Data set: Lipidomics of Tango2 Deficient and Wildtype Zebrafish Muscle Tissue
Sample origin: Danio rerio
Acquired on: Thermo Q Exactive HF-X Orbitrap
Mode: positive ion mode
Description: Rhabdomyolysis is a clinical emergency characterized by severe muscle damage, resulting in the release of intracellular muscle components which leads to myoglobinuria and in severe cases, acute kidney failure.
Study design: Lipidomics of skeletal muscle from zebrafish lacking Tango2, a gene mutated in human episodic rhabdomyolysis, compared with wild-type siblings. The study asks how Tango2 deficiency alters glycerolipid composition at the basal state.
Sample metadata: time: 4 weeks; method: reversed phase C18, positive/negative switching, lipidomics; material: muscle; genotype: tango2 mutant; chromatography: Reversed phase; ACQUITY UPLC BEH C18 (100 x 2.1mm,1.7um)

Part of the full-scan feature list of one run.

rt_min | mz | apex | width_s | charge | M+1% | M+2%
12.43 | 776.6529 | 6.7e6 | 7 | - | - | -
12.43 | 727.5674 | 6.6e6 | 7 | 1 | 50 | -
12.43 | 652.6242 | 5.8e6 | 8 | 1 | 43 | -
12.43 | 650.6426 | 4.0e6 | 14 | 1 | 53 | -
12.43 | 656.5963 | 3.7e6 | 7 | - | - | -
12.43 | 806.6907 | 3.2e6 | 12 | - | - | -
12.43 | 311.2947 | 3.1e6 | 5 | - | - | -
12.43 | 958.7523 | 2.9e6 | 28 | 1 | 66 | -
12.43 | 283.2635 | 2.6e6 | 10 | - | - | -
12.45 | 691.5880 | 4.9e7 | 7 | 1 | 48 | 12
12.45 | 967.8813 | 3.6e7 | 9 | 1 | 69 | 25
12.45 | 823.6678 | 2.7e7 | 5 | 1 | 56 | -
12.45 | 807.6935 | 1.8e7 | 7 | 1 | 54 | 16
12.45 | 384.3261 | 9.2e6 | 133 | 1 | 31 | -
12.45 | 713.5703 | 9.1e6 | 7 | 1 | 49 | -
12.45 | 1025.9347 | 4.4e6 | 8 | 1 | 74 | -
12.45 | 783.6758 | 4.3e6 | 9 | - | - | -
12.45 | 997.7458 | 2.9e6 | 7 | 1 | 87 | -
12.45 | 748.6200 | 2.2e6 | 8 | - | - | -
12.48 | 665.5985 | 1.9e7 | 124 | 1 | 58 | -
12.48 | 949.8701 | 3.5e6 | 8 | - | - | -
12.48 | 907.7439 | 2.3e6 | 18 | - | - | -
12.48 | 874.7492 | 2.2e6 | 5 | - | - | -
12.50 | 661.5770 | 2.4e7 | 7 | 1 | 46 | 16
12.50 | 614.6069 | 1.5e7 | 7 | 1 | 42 | -
12.50 | 630.5792 | 1.2e7 | 8 | 1 | 17 | 39
12.50 | 572.5773 | 6.3e6 | 7 | - | - | -
12.50 | 608.5984 | 5.6e6 | 8 | 1 | 49 | -
12.50 | 906.2598 | 5.0e6 | 8 | 1 | 90 | 72
12.50 | 683.5599 | 4.7e6 | 7 | 1 | 49 | -
12.50 | 647.5977 | 4.5e6 | 7 | - | - | -
12.50 | 934.7554 | 4.5e6 | 42 | - | - | -
12.50 | 884.7362 | 4.4e6 | 23 | 1 | 56 | -
12.50 | 906.6940 | 4.4e6 | 7 | 1 | 59 | -
12.50 | 624.6280 | 3.7e6 | 9 | - | - | -
12.50 | 933.7601 | 3.0e6 | 8 | - | - | -
12.52 | 595.4729 | 4.6e7 | 7 | 1 | 43 | -
12.52 | 865.6327 | 4.3e7 | 8 | 1 | 55 | 17
12.52 | 565.4257 | 2.7e7 | 5 | 1 | 38 | -
12.52 | 1022.7583 | 2.3e7 | 11 | 1 | 69 | 27
12.52 | 843.6509 | 2.0e7 | 7 | - | - | -
12.52 | 881.6066 | 1.7e7 | 8 | 1 | 65 | 24
12.52 | 367.3211 | 1.1e7 | 7 | 1 | 25 | -
12.52 | 631.5645 | 9.5e6 | 11 | 1 | 49 | -
12.52 | 662.6453 | 8.2e6 | 15 | - | - | -
12.52 | 916.7049 | 6.9e6 | 8 | 1 | 74 | -
12.52 | 849.6546 | 5.5e6 | 5 | - | - | -
12.52 | 758.6071 | 4.8e6 | 7 | 1 | 54 | -
12.52 | 898.6921 | 2.2e6 | 8 | - | - | -
12.52 | 687.6658 | 2.0e6 | 5 | - | - | -
12.54 | 593.4571 | 3.9e7 | 5 | 1 | 46 | -
12.54 | 869.6662 | 2.5e7 | 7 | - | - | -
12.54 | 847.7278 | 2.2e7 | 7 | 1 | 59 | 16
12.54 | 907.6225 | 2.1e7 | 7 | 1 | 63 | 23
12.54 | 920.7100 | 1.3e7 | 8 | 1 | 59 | -
12.54 | 591.4414 | 1.3e7 | 7 | 1 | 44 | -
12.54 | 647.4595 | 9.6e6 | 7 | 1 | 49 | -
12.54 | 942.7191 | 7.3e6 | 7 | 1 | 66 | -
12.54 | 671.5594 | 5.7e6 | 12 | 1 | 38 | -
12.54 | 689.7176 | 3.3e6 | 10 | - | - | -
12.54 | 620.5978 | 2.6e6 | 9 | - | - | -
12.54 | 669.6590 | 2.6e6 | 5 | - | - | -
12.54 | 984.7651 | 1.9e6 | 9 | - | - | -
12.54 | 831.7102 | 1.8e6 | 9 | - | - | -
12.57 | 645.5436 | 4.4e7 | 7 | 1 | 45 | 11
12.57 | 341.3053 | 4.0e7 | 7 | 1 | 21 | -
12.57 | 579.5353 | 3.8e7 | 10 | 1 | 41 | 10
12.57 | 339.2896 | 2.7e7 | 8 | 1 | 19 | -
12.57 | 640.5882 | 2.6e7 | 7 | 1 | 41 | 8
12.57 | 619.5279 | 2.1e7 | 7 | 1 | 40 | -
12.57 | 780.6720 | 2.1e7 | 7 | 1 | 52 | 13
12.57 | 313.2738 | 1.7e7 | 8 | 1 | 19 | -
12.57 | 936.7092 | 1.7e7 | 8 | 1 | 71 | 24
12.57 | 629.5707 | 1.0e7 | 7 | - | - | -
12.57 | 439.3785 | 8.8e6 | 8 | 1 | 31 | -
12.57 | 614.5727 | 8.8e6 | 5 | - | - | -
12.57 | 656.5844 | 8.2e6 | 11 | - | - | -
12.57 | 798.6844 | 6.4e6 | 7 | 1 | 55 | -
12.57 | 661.5140 | 5.4e6 | 7 | - | - | -
12.57 | 603.5572 | 5.1e6 | 7 | - | - | -
12.57 | 922.7644 | 4.3e6 | 8 | 1 | 42 | -
12.57 | 960.7659 | 3.7e6 | 28 | 1 | 73 | -
12.57 | 250.0534 | 3.1e6 | 181 | - | - | -
12.57 | 809.5885 | 2.2e6 | 48 | - | - | -
12.59 | 636.6296 | 1.9e7 | 12 | 1 | 46 | 9
12.59 | 894.6943 | 1.5e7 | 7 | 1 | 60 | -
12.59 | 618.6191 | 9.1e6 | 8 | 1 | 44 | -
12.59 | 660.6491 | 8.6e6 | 7 | 1 | 42 | -
12.59 | 676.6214 | 8.1e6 | 7 | 1 | 50 | -
12.59 | 387.2897 | 7.9e6 | 10 | - | - | -
12.59 | 822.6627 | 7.3e6 | 15 | - | - | -
12.59 | 657.5845 | 6.0e6 | 26 | - | - | -
12.59 | 805.6995 | 4.6e6 | 11 | - | - | -
12.59 | 941.6637 | 2.6e6 | 5 | - | - | -
12.59 | 218.8582 | 2.5e6 | 35 | - | - | -
12.59 | 661.5406 | 2.3e6 | 8 | - | - | -
12.59 | 467.4097 | 2.1e6 | 7 | - | - | -
12.59 | 827.6160 | 2.1e6 | 11 | - | - | -
12.59 | 429.3732 | 1.9e6 | 11 | - | - | -
12.61 | 866.6596 | 1.2e7 | 5 | 1 | 53 | -
12.61 | 840.6485 | 4.8e6 | 5 | - | - | -
12.61 | 839.7076 | 4.4e6 | 8 | - | - | -
12.61 | 495.4410 | 2.4e6 | 7 | - | - | -
12.61 | 1869.5087 | 2.1e6 | 50 | 1 | 116 | -
12.63 | 698.6665 | 4.8e7 | 5 | 1 | 49 | 13
12.63 | 882.7001 | 2.9e7 | 7 | 1 | 55 | -
12.63 | 680.6559 | 2.8e7 | 14 | 1 | 59 | 16
12.63 | 860.7205 | 2.5e7 | 5 | 1 | 51 | -
12.63 | 874.6935 | 2.1e7 | 7 | 1 | 68 | 46
12.63 | 947.7727 | 1.3e7 | 13 | 1 | 71 | 25
12.63 | 866.7282 | 1.2e7 | 7 | - | - | -
12.63 | 910.7513 | 9.4e6 | 23 | 1 | 65 | -
12.63 | 628.6003 | 8.3e6 | 7 | - | - | -
12.63 | 921.7575 | 8.1e6 | 13 | - | - | -
12.63 | 369.3370 | 5.3e6 | 8 | - | - | -
12.63 | 893.7219 | 4.1e6 | 12 | - | - | -
12.63 | 877.6898 | 3.8e6 | 7 | - | - | -
12.63 | 879.6466 | 3.5e6 | 7 | - | - | -
12.63 | 337.2740 | 2.7e6 | 10 | - | - | -
12.63 | 581.4575 | 2.6e6 | 5 | - | - | -
12.66 | 867.7324 | 1.1e7 | 9 | 1 | 48 | 20
12.66 | 1074.7908 | 7.2e6 | 5 | 1 | 78 | -
12.66 | 674.6450 | 2.6e6 | 8 | - | - | -
12.66 | 658.5869 | 2.4e6 | 24 | - | - | -
12.66 | 793.6351 | 2.2e6 | 8 | - | - | -
12.66 | 515.4105 | 1.9e6 | 5 | - | - | -
12.66 | 831.5918 | 1.9e6 | 5 | - | - | -
12.68 | 922.7215 | 1.6e7 | 12 | 1 | 67 | 15
12.68 | 592.6034 | 3.5e6 | 7 | - | - | -
12.68 | 933.7132 | 2.5e6 | 5 | - | - | -
12.70 | 670.6111 | 4.0e7 | 7 | 1 | 43 | 11
12.70 | 612.6085 | 2.7e7 | 7 | 1 | 46 | -
12.70 | 1302.2610 | 1.2e7 | 5 | 1 | 96 | -
12.70 | 684.6509 | 7.9e6 | 13 | 1 | 49 | -
12.70 | 610.6147 | 6.0e6 | 7 | 1 | 41 | -
12.70 | 600.6092 | 5.0e6 | 7 | - | - | -
12.70 | 666.6400 | 4.7e6 | 7 | 1 | 42 | -
12.70 | 768.6725 | 4.4e6 | 7 | - | - | -
12.70 | 686.5867 | 3.6e6 | 5 | - | - | -
12.70 | 784.6451 | 2.6e6 | 11 | - | - | -
12.70 | 902.6948 | 2.6e6 | 5 | - | - | -
12.70 | 858.6115 | 2.5e6 | 16 | - | - | -
12.70 | 664.6624 | 2.4e6 | 5 | - | - | -
12.70 | 634.6135 | 2.3e6 | 12 | - | - | -
12.72 | 648.6293 | 5.0e7 | 7 | 1 | 46 | -
12.72 | 850.6754 | 4.2e7 | 7 | 1 | 53 | 19
12.72 | 917.6648 | 3.5e7 | 8 | 1 | 65 | 23
12.72 | 821.7088 | 1.6e7 | 8 | 1 | 56 | 20
12.72 | 834.7027 | 1.6e7 | 7 | 1 | 53 | -
12.72 | 933.6395 | 1.6e7 | 8 | 1 | 67 | 27
12.72 | 865.6990 | 1.2e7 | 20 | - | - | -
12.72 | 946.7266 | 9.3e6 | 7 | 1 | 53 | 90
12.72 | 617.4573 | 7.9e6 | 7 | 1 | 45 | -
12.72 | 798.6591 | 7.6e6 | 12 | 1 | 42 | -
12.72 | 829.6968 | 6.9e6 | 5 | - | - | -
12.72 | 541.4257 | 6.1e6 | 16 | 1 | 39 | -
12.72 | 839.6841 | 6.0e6 | 8 | - | - | -
12.72 | 797.6917 | 5.3e6 | 7 | - | - | -
12.72 | 620.4761 | 5.2e6 | 11 | - | - | -
12.72 | 828.6499 | 5.1e6 | 5 | 1 | 43 | -
12.72 | 687.6299 | 5.1e6 | 7 | - | - | -
12.72 | 968.7364 | 4.7e6 | 7 | 1 | 77 | -
12.72 | 692.6559 | 4.3e6 | 7 | - | - | -
12.72 | 593.5498 | 4.1e6 | 16 | 1 | 50 | -
12.72 | 778.6091 | 3.2e6 | 5 | - | - | -
12.72 | 367.3364 | 2.2e6 | 5 | - | - | -
12.72 | 311.2947 | 2.1e6 | 7 | - | - | -
12.75 | 867.6488 | 4.8e7 | 8 | 1 | 59 | 20
12.75 | 567.4414 | 4.5e7 | 7 | 1 | 43 | -
12.75 | 883.6227 | 1.9e7 | 8 | 1 | 60 | 25
12.75 | 846.6698 | 1.9e7 | 7 | 1 | 36 | 42
12.75 | 918.7212 | 8.0e6 | 8 | 1 | 59 | -
12.75 | 1276.2470 | 6.9e6 | 5 | 1 | 85 | -
12.75 | 657.6376 | 5.7e6 | 7 | - | - | -
12.75 | 967.6800 | 3.6e6 | 5 | - | - | -
12.75 | 808.6469 | 2.2e6 | 5 | - | - | -
12.77 | 644.5958 | 2.7e7 | 7 | 1 | 45 | -
12.77 | 622.6140 | 2.3e7 | 7 | 1 | 44 | -
12.77 | 962.7249 | 2.3e7 | 7 | 1 | 75 | 29
12.77 | 586.5928 | 2.0e7 | 7 | 1 | 43 | -
12.77 | 820.7049 | 1.1e7 | 7 | - | - | -
12.77 | 920.7104 | 9.7e6 | 7 | 1 | 58 | -
12.77 | 886.7512 | 8.3e6 | 27 | 1 | 51 | 23
12.77 | 802.6336 | 6.1e6 | 7 | 1 | 66 | -
12.77 | 661.6140 | 5.5e6 | 7 | - | - | -
12.77 | 683.6085 | 4.6e6 | 164 | 1 | 47 | -
12.77 | 658.6494 | 4.2e6 | 8 | - | - | -
12.77 | 1474.2858 | 3.1e6 | 7 | - | - | -
12.79 | 628.6225 | 4.0e7 | 7 | 1 | 42 | -
12.79 | 846.2938 | 1.9e7 | 7 | 1 | 80 | 70
12.79 | 908.7913 | 7.8e6 | 5 | - | - | -
12.79 | 389.3054 | 4.3e6 | 5 | - | - | -
12.79 | 627.6222 | 3.1e6 | 9 | - | - | -
12.79 | 682.5999 | 2.7e6 | 20 | - | - | -
12.79 | 383.3159 | 2.3e6 | 7 | - | - | -
12.79 | 552.5082 | 1.9e6 | 7 | - | - | -
12.81 | 884.7103 | 2.8e7 | 8 | 1 | 59 | -
12.81 | 855.7334 | 1.7e7 | 12 | 1 | 50 | 14
12.81 | 936.7685 | 8.0e6 | 25 | 1 | 59 | -
12.81 | 879.7440 | 5.9e6 | 15 | - | - | -
